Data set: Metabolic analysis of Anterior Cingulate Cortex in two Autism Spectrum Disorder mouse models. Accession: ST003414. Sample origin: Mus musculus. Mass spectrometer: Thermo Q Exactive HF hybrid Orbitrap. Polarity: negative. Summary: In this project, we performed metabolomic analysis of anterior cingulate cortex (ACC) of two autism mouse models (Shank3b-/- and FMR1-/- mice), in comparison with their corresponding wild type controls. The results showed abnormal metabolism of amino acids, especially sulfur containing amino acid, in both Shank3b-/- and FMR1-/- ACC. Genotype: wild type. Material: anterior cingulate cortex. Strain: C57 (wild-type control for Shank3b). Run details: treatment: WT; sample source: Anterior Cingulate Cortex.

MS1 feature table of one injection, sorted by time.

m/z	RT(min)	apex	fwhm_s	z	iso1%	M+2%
236.0387	10.27	1.5e5	15	-	-	-
141.0926	10.28	1.6e5	15	-	-	-
163.0770	10.29	1.2e5	7	-	-	-
115.8978	10.29	2.6e5	5	-	-	-
221.1189	10.30	1.1e5	4	-	-	-
235.9065	10.31	1.3e5	6	-	-	-
115.9431	10.32	2.8e5	7	-	-	-
116.9519	10.32	1.7e5	2	-	-	-
115.9168	10.32	1.3e5	14	-	-	-
160.9392	10.34	2.1e5	1	-	-	-
115.8993	10.35	2.7e5	8	-	-	-
116.9068	10.35	1.6e5	9	-	-	-
236.0420	10.36	1.3e5	8	-	-	-
115.9162	10.39	1.3e5	4	-	-	-
472.2388	10.40	1.7e5	4	1	28	-
500.2087	10.40	1.4e5	8	-	-	-
115.9442	10.41	2.7e5	8	-	-	-
274.0489	10.42	1.3e5	4	2	29	-
115.9164	10.44	1.4e5	8	-	-	-
115.8977	10.45	2.5e5	4	-	-	-
115.9428	10.45	2.5e5	3	-	-	-
235.0400	10.45	1.7e5	5	-	-	-
115.8994	10.47	2.3e5	1	-	-	-
160.9571	10.47	1.2e5	8	-	-	-
369.2291	10.47	4.5e5	6	-	-	-
223.0289	10.47	1.9e5	5	-	-	-
115.9441	10.48	2.7e5	2	-	-	-
116.9522	10.48	1.6e5	2	-	-	-
370.2324	10.49	1.2e5	5	-	-	-
116.9315	10.49	2.0e5	2	-	-	-
235.9082	10.49	1.2e5	14	-	-	-
236.0429	10.50	1.0e5	2	-	-	-
160.9392	10.51	2.1e5	8	-	-	-
116.9511	10.53	1.5e5	6	-	-	-
301.1598	10.53	1.1e5	4	-	-	-
115.8998	10.53	2.1e5	1	-	-	-
236.0390	10.53	1.2e5	2	-	-	-
115.8982	10.56	2.7e5	2	-	-	-
115.9163	10.56	1.6e5	10	-	-	-
115.9430	10.58	2.7e5	3	-	-	-
236.0368	10.60	1.1e5	4	-	-	-
116.9320	10.61	1.7e5	1	-	-	-
115.8996	10.61	2.4e5	4	-	-	-
116.9071	10.61	1.4e5	4	-	-	-
243.1608	10.62	7.0e5	5	1	15	-
115.9442	10.62	2.8e5	2	-	-	-
201.1502	10.64	2.3e5	4	-	-	-
235.9060	10.64	1.0e5	3	-	-	-
115.9231	10.67	3.1e5	1	-	-	-
116.9309	10.67	1.9e5	2	-	-	-
173.1189	10.68	2.6e5	4	-	-	-
498.1932	10.69	1.8e5	5	1	25	-
115.9163	10.73	1.4e5	14	-	-	-
115.9446	10.74	2.2e5	2	-	-	-
115.8995	10.74	2.6e5	3	-	-	-
141.0927	10.75	1.4e5	10	-	-	-
255.0704	10.75	1.7e5	4	-	-	-
236.0391	10.77	1.3e5	6	-	-	-
236.0756	10.78	1.2e5	4	-	-	-
318.0789	10.78	1.0e5	4	-	-	-
115.9237	10.79	3.2e5	2	-	-	-
116.9318	10.79	2.0e5	3	-	-	-
225.1504	10.80	1.1e5	4	-	-	-
115.9434	10.81	2.9e5	6	-	-	-
160.9392	10.81	2.3e5	15	-	-	-
213.1502	10.83	1.9e5	11	-	-	-
185.1188	10.83	1.8e5	5	-	-	-
259.1094	10.83	3.0e5	4	1	18	-
293.0975	10.83	2.3e5	4	-	-	-
211.1346	10.83	1.1e5	4	-	-	-
236.0422	10.84	1.0e5	2	-	-	-
223.0289	10.86	3.2e5	4	-	-	-
115.9434	10.86	3.0e5	12	-	-	-
160.9392	10.88	2.1e5	2	-	-	-
115.9445	10.89	2.5e5	3	-	-	-
116.9527	10.89	1.5e5	3	-	-	-
115.8995	10.91	2.5e5	3	-	-	-
116.9070	10.91	1.5e5	4	-	-	-
202.0913	10.91	5.6e5	4	1	11	-
236.0969	10.92	3.5e5	3	-	-	-
115.9163	10.93	1.5e5	7	-	-	-
177.0927	10.94	4.2e5	4	-	-	-
193.0875	10.95	1.3e5	5	-	-	-
325.2029	10.96	1.1e5	7	-	-	-
115.9168	10.97	1.5e5	10	-	-	-
115.8982	10.98	3.0e5	4	-	-	-
990.0412	11.02	1.0e5	3	-	-	-
115.9167	11.02	1.6e5	6	-	-	-
187.1345	11.02	1.3e5	4	-	-	-
115.8995	11.02	2.5e5	2	-	-	-
115.9239	11.03	3.4e5	1	-	-	-
116.9318	11.03	2.1e5	1	-	-	-
367.2134	11.04	1.7e5	15	1	24	-
236.0790	11.04	1.2e5	4	-	-	-
115.9239	11.08	3.5e5	1	-	-	-
1371.8754	11.08	1.2e5	4	-	-	-
222.0778	11.10	2.4e5	5	-	-	-
115.9435	11.10	3.2e5	5	-	-	-
116.9513	11.10	1.8e5	4	-	-	-
160.9726	11.10	1.1e5	19	-	-	-
619.2627	11.10	1.0e5	4	-	-	-
1371.3751	11.10	1.1e5	6	-	-	-
173.1189	11.11	1.4e5	8	-	-	-
1371.6247	11.11	1.2e5	6	-	-	-
115.9164	11.12	1.5e5	7	-	-	-
115.9171	11.13	1.4e5	2	-	-	-
115.8994	11.14	3.0e5	2	-	-	-
236.0423	11.14	1.0e5	7	-	-	-
115.9426	11.15	2.8e5	2	-	-	-
353.2343	11.15	2.8e5	4	1	23	-
315.1755	11.16	2.3e5	4	-	-	-
115.9164	11.17	1.6e5	8	-	-	-
115.8981	11.19	3.1e5	4	-	-	-
236.0394	11.19	1.1e5	7	-	-	-
115.9241	11.20	3.0e5	1	-	-	-
299.0272	11.21	1.3e5	5	-	-	-
279.1280	11.22	1.1e5	6	-	-	-
391.1807	11.22	1.1e5	6	-	-	-
369.2291	11.23	5.1e5	5	1	23	-
383.2445	11.23	1.2e5	3	-	-	-
212.0757	11.23	6.4e5	5	1	13	-
213.1502	11.25	1.4e5	9	-	-	-
116.9068	11.27	1.7e5	4	-	-	-
383.2563	11.27	1.9e5	4	-	-	-
323.2349	11.27	1.8e5	5	-	-	-
353.2346	11.27	1.1e5	3	-	-	-
115.9172	11.30	1.5e5	9	-	-	-
1069.1962	11.30	1.2e5	5	-	-	-
315.1975	11.30	4.1e5	4	1	24	-
1069.8647	11.30	1.8e5	5	-	-	-
115.9162	11.31	1.7e5	12	-	-	-
1070.1981	11.31	1.4e5	6	-	-	-
333.2082	11.31	4.6e5	5	1	24	-
257.1765	11.32	2.7e5	6	-	-	-
1069.5306	11.32	1.8e5	6	1	35	-
327.2187	11.32	1.2e5	7	-	-	-
115.9449	11.33	2.4e5	5	-	-	-
116.9529	11.33	1.6e5	9	-	-	-
283.1923	11.33	1.2e5	11	-	-	-
116.9056	11.33	1.9e5	7	-	-	-
115.8981	11.34	3.2e5	7	1	12	-
215.1658	11.35	3.2e5	4	-	-	-
329.2344	11.36	4.1e5	5	1	22	-
207.1396	11.37	1.5e5	4	-	-	-
115.9433	11.41	3.3e5	6	-	-	-
116.9514	11.41	2.0e5	7	-	-	-
236.0389	11.41	1.0e5	5	-	-	-
160.9722	11.41	1.1e5	10	-	-	-
115.9238	11.43	3.3e5	1	-	-	-
116.9317	11.43	1.9e5	1	-	-	-
256.1925	11.43	1.5e5	3	-	-	-
233.1189	11.45	9.6e5	4	1	18	-
189.1290	11.45	4.8e5	4	1	16	-
271.2074	11.45	3.1e5	4	1	22	-
115.8993	11.45	2.8e5	3	-	-	-
116.9069	11.45	1.6e5	4	-	-	-
451.1443	11.45	1.4e5	4	1	33	-
193.0911	11.45	1.1e5	3	-	-	-
251.1295	11.46	1.9e5	4	-	-	-
705.2995	11.46	1.1e5	3	-	-	-
269.1765	11.46	1.2e5	5	-	-	-
241.0877	11.47	1.2e5	3	-	-	-
115.9429	11.48	3.0e5	2	-	-	-
200.1742	11.48	1.1e5	649	-	-	-
115.9444	11.49	3.3e5	5	-	-	-
227.1660	11.49	1.8e5	5	-	-	-
386.2558	11.49	1.6e5	9	-	-	-
383.2448	11.50	2.4e5	4	1	24	-
388.2716	11.51	2.5e5	6	1	26	-
269.0860	11.51	2.4e5	4	-	-	-
213.1502	11.53	1.2e5	4	-	-	-
115.9163	11.53	1.6e5	11	-	-	-
116.9070	11.56	1.5e5	2	-	-	-
187.1345	11.57	4.6e5	4	1	11	-
232.9351	11.57	1.3e5	168	-	-	-
115.9166	11.58	1.9e5	6	-	-	-
1122.1732	11.58	1.2e5	3	-	-	-
1403.4704	11.59	1.7e5	3	-	-	-
1402.9690	11.61	1.4e5	6	-	-	-
251.1659	11.61	3.2e5	4	1	15	-
240.1612	11.62	6.6e5	14	1	16	-
115.9164	11.63	1.8e5	10	-	-	-
370.0704	11.64	2.4e5	3	2	37	-
115.9442	11.64	3.4e5	2	-	-	-
287.2235	11.64	1.4e5	6	-	-	-
155.1083	11.65	1.5e5	6	-	-	-
323.1544	11.65	1.1e5	4	-	-	-
199.1345	11.65	1.5e5	5	-	-	-
115.8990	11.66	3.3e5	3	-	-	-
234.8205	11.66	1.3e5	61	-	-	-
241.1452	11.67	3.1e5	19	-	-	-
299.0272	11.67	1.4e5	4	-	-	-
160.9392	11.67	2.3e5	3	-	-	-
353.2343	11.68	4.0e5	6	-	-	-
377.2013	11.68	3.8e5	13	1	21	-
236.0386	11.68	1.0e5	27	-	-	-
593.1319	11.69	2.3e5	4	1	36	-
329.1913	11.71	2.3e5	4	1	18	-
115.9432	11.72	3.2e5	6	-	-	-
405.2295	11.72	2.0e5	5	1	26	-
339.2298	11.74	1.4e5	5	-	-	-
115.9233	11.75	3.3e5	2	-	-	-
305.0827	11.76	1.0e5	5	-	-	-
115.9168	11.77	1.7e5	11	-	-	-
116.9073	11.79	1.5e5	4	-	-	-
116.9311	11.80	1.9e5	2	-	-	-
344.8805	11.80	1.6e5	51	-	-	-
314.7856	11.80	1.4e5	54	-	-	-
445.1882	11.80	2.4e5	5	1	27	-
201.1501	11.81	1.7e5	4	-	-	-
227.1659	11.83	1.3e5	9	-	-	-
352.2219	11.84	1.8e5	6	-	-	-
199.8516	11.85	3.9e5	127	-	-	-
221.1554	11.85	1.0e6	4	1	18	-
351.2186	11.85	8.5e5	6	-	-	-
332.0426	11.85	1.0e5	63	-	-	-
220.1475	11.86	4.8e5	3	-	-	-
393.1023	11.86	2.8e5	3	1	25	-
343.8841	11.86	1.1e5	46	-	-	-
213.1502	11.87	1.6e5	4	-	-	-
316.7799	11.87	8.8e5	57	-	-	-
195.1395	11.88	6.1e5	3	1	14	-
239.1295	11.88	6.1e5	3	1	15	-
115.9446	11.88	2.9e5	2	-	-	-
116.9528	11.88	1.7e5	4	-	-	-
249.1502	11.89	1.3e5	4	-	-	-
271.1922	11.89	2.3e5	5	-	-	-
315.1975	11.90	4.8e5	3	1	19	-
333.2082	11.91	4.8e5	4	1	22	-
233.1189	11.91	1.8e5	3	-	-	-
309.1716	11.91	1.2e5	4	-	-	-
187.1344	11.93	1.9e5	9	-	-	-
229.1816	11.94	2.1e5	4	-	-	-
115.9163	11.94	2.0e5	15	-	-	-
115.8980	11.95	4.1e5	12	1	12	-
349.2029	11.95	4.0e5	5	1	25	-
242.8507	11.95	3.3e5	59	-	-	-
331.1925	11.95	1.1e5	4	-	-	-
217.8545	11.96	1.2e6	88	-	-	-
218.8528	11.96	3.0e5	70	-	-	-
258.8653	11.96	1.5e5	63	-	-	-
157.9451	11.96	1.3e5	110	-	-	-
115.9431	11.96	4.3e5	12	-	-	-
222.0231	11.96	1.9e5	76	-	-	-
299.7771	11.96	1.8e5	54	1	30	-
202.9496	11.96	1.8e5	89	-	-	-
377.2012	11.97	6.0e5	4	1	20	-
260.8612	11.97	4.6e5	83	-	-	-
270.2082	11.97	3.7e5	4	1	17	-
377.2339	11.97	1.8e5	5	-	-	-
115.9162	11.97	2.4e5	14	-	-	-
231.8701	11.97	1.8e5	306	-	-	-
162.9401	11.97	1.5e5	85	-	-	-
749.4991	11.97	1.3e5	3	-	-	-
279.1278	11.97	1.2e5	4	-	-	-
506.1976	11.98	9.4e5	4	1	36	7
131.9448	11.98	5.1e5	16	-	-	-
317.7800	11.98	3.1e5	58	-	-	-
410.2229	11.98	1.4e5	4	-	-	-
261.8614	11.98	1.3e5	57	-	-	-
115.9231	11.98	4.2e5	1	-	-	-
283.1922	11.98	2.5e5	6	-	-	-
116.9309	11.98	2.2e5	1	-	-	-
211.1346	11.98	1.2e5	4	-	-	-
420.2517	11.99	4.0e5	4	1	23	-
115.8996	11.99	3.0e5	2	-	-	-
274.8770	11.99	2.4e5	58	-	-	-
116.9071	11.99	1.6e5	3	-	-	-
259.8650	11.99	1.6e5	64	-	-	-
160.9745	11.99	1.1e5	8	-	-	-
245.1763	12.00	2.0e5	5	-	-	-
205.9429	12.00	2.7e5	213	-	-	-
137.8924	12.00	1.2e5	83	-	-	-
375.2200	12.01	2.0e5	15	-	-	-
203.9465	12.01	1.0e6	224	-	-	-
196.0265	12.02	1.7e5	71	-	-	-
278.0500	12.02	1.3e5	79	-	-	-
325.1488	12.02	3.8e5	9	1	20	-
1133.0211	12.03	1.3e5	4	-	-	-
223.0195	12.04	1.5e5	90	-	-	-
201.8595	12.05	8.7e5	370	-	-	-
249.1172	12.05	2.8e5	3	-	-	-
367.2134	12.05	1.2e5	7	-	-	-
755.1782	12.05	1.2e5	6	3	82	-
1133.2723	12.05	1.1e5	5	2	75	-
214.8600	12.06	6.3e5	80	-	-	-
217.9623	12.06	2.7e5	211	-	-	-
611.0147	12.06	2.6e5	5	1	38	-
498.1802	12.06	1.8e5	5	-	-	-
352.2220	12.06	1.2e5	5	-	-	-
1133.5206	12.06	1.1e5	7	-	-	-
350.0529	12.06	1.1e5	50	-	-	-
755.0113	12.06	1.1e5	4	3	88	-
161.9361	12.07	1.1e6	365	-	-	-
431.1722	12.07	1.1e6	5	1	25	-
136.8922	12.07	9.4e5	228	-	-	-
141.9290	12.07	9.0e5	343	-	-	-
230.8701	12.07	7.8e5	339	-	-	-
111.2975	12.07	6.6e5	5	-	-	-
218.9586	12.07	5.2e5	257	-	-	-
485.0923	12.07	4.9e5	5	1	38	-
511.0888	12.07	4.8e5	5	1	33	-
241.1816	12.07	4.5e5	5	1	20	-
555.0955	12.07	3.4e5	4	1	38	-
585.0180	12.07	3.1e5	5	1	48	-
111.3000	12.07	2.8e5	5	-	-	-
499.1776	12.07	2.6e5	4	1	36	-
202.8579	12.07	2.4e5	227	-	-	-
162.9346	12.07	2.2e5	224	-	-	-
599.1033	12.07	2.2e5	4	1	34	-
176.0204	12.07	2.2e5	214	-	-	-
265.1086	12.07	1.9e5	5	-	-	-
562.1266	12.07	1.8e5	4	-	-	-
111.5484	12.07	1.7e5	5	-	-	-
554.0990	12.07	1.5e5	5	-	-	-
457.2052	12.07	1.5e5	5	-	-	-
446.2056	12.07	1.4e5	4	-	-	-
421.1438	12.07	1.4e5	5	-	-	-
132.9007	12.07	1.4e5	91	-	-	-
598.1065	12.07	1.3e5	4	-	-	-
510.0920	12.07	1.1e5	4	-	-	-
543.2978	12.09	6.9e5	4	1	34	-
143.9255	12.09	4.1e5	337	-	-	-
198.8649	12.09	4.0e5	242	-	-	-
309.1716	12.09	3.9e5	4	-	-	-
144.9239	12.09	1.4e5	109	-	-	-
932.0329	12.09	1.2e5	5	-	-	-
334.0841	12.10	3.8e5	4	-	-	-
333.0866	12.10	3.5e5	4	-	-	-
1165.2951	12.10	3.3e5	5	2	80	-
297.0480	12.10	3.2e5	4	-	-	-
331.2498	12.10	2.5e5	4	-	-	-
239.1271	12.10	2.5e5	4	-	-	-
335.0811	12.10	1.3e5	3	-	-	-
776.3600	12.10	1.2e5	5	3	133	-
932.4343	12.10	1.1e5	4	-	-	-
1165.0450	12.11	2.5e5	5	2	112	-
215.1659	12.11	2.0e5	3	-	-	-
776.5277	12.11	1.2e5	4	-	-	-
238.0380	12.11	1.2e5	89	-	-	-
287.2235	12.12	8.4e5	4	1	19	-
283.1017	12.12	2.7e5	4	-	-	-
197.0229	12.12	1.6e5	98	-	-	-
289.0320	12.12	1.3e5	53	-	-	-
353.2342	12.13	1.1e6	4	1	21	-
308.0415	12.13	1.8e5	61	-	-	-
223.1346	12.14	1.7e5	5	-	-	-
309.0380	12.14	1.1e5	43	-	-	-
160.8986	12.14	1.2e5	35	-	-	-
235.1220	12.14	1.0e5	3	-	-	-
351.2185	12.15	5.0e5	10	-	-	-
454.2282	12.17	1.4e5	4	-	-	-
115.8993	12.18	3.8e5	11	-	-	-
169.1240	12.18	1.6e5	7	-	-	-
377.2015	12.18	1.4e5	6	-	-	-
257.9742	12.19	1.6e5	147	-	-	-
213.1503	12.19	1.5e5	6	-	-	-
323.1544	12.20	1.3e5	3	-	-	-
224.0280	12.21	6.5e5	4	-	-	-
225.0260	12.21	5.2e5	4	-	-	-
240.0591	12.21	3.1e5	4	-	-	-
241.0573	12.21	2.5e5	4	-	-	-
841.5328	12.21	2.4e5	8	-	-	-
1210.4681	12.21	1.3e5	3	-	-	-
276.0544	12.22	6.7e5	169	-	-	-
235.0395	12.22	3.0e5	161	-	-	-
175.9517	12.22	2.0e5	16	-	-	-
208.9221	12.22	2.0e5	12	-	-	-
1055.2254	12.22	1.9e5	3	-	-	-
991.0393	12.22	1.8e5	3	-	-	-
1299.1994	12.22	1.4e5	6	-	-	-
278.9254	12.22	1.3e5	38	-	-	-
209.1189	12.22	1.3e5	10	-	-	-
989.8040	12.22	3.4e5	6	-	-	-
888.6638	12.22	2.4e5	5	-	-	-
801.1756	12.22	1.8e5	9	-	-	-
211.1345	12.22	1.7e5	4	-	-	-
886.5601	12.22	1.6e5	3	-	-	-
762.1702	12.22	1.4e5	4	-	-	-
1050.7291	12.22	1.3e5	3	-	-	-
840.5806	12.22	1.3e5	7	-	-	-
938.1453	12.23	3.7e5	7	-	-	-
838.5372	12.23	3.7e5	3	-	-	-
931.6533	12.23	3.6e5	5	3	101	-
801.1269	12.23	2.6e5	4	-	-	-
1202.1937	12.23	2.1e5	4	-	-	-
133.0098	12.23	1.9e5	204	-	-	-
938.3123	12.23	1.9e5	8	-	-	-
1210.3980	12.23	1.8e5	4	-	-	-
888.8196	12.23	1.8e5	6	-	-	-
885.4024	12.23	1.7e5	3	-	-	-
1294.7458	12.23	1.6e5	4	-	-	-
310.0250	12.23	1.6e5	9	-	-	-
1403.0618	12.23	1.3e5	3	-	-	-
1294.9774	12.23	1.3e5	5	-	-	-
885.6154	12.24	4.6e5	6	-	-	-
934.9826	12.24	4.0e5	5	-	-	-
935.0926	12.24	3.5e5	5	-	-	-
993.2127	12.24	3.2e5	6	-	-	-
986.6923	12.24	3.2e5	3	-	-	-
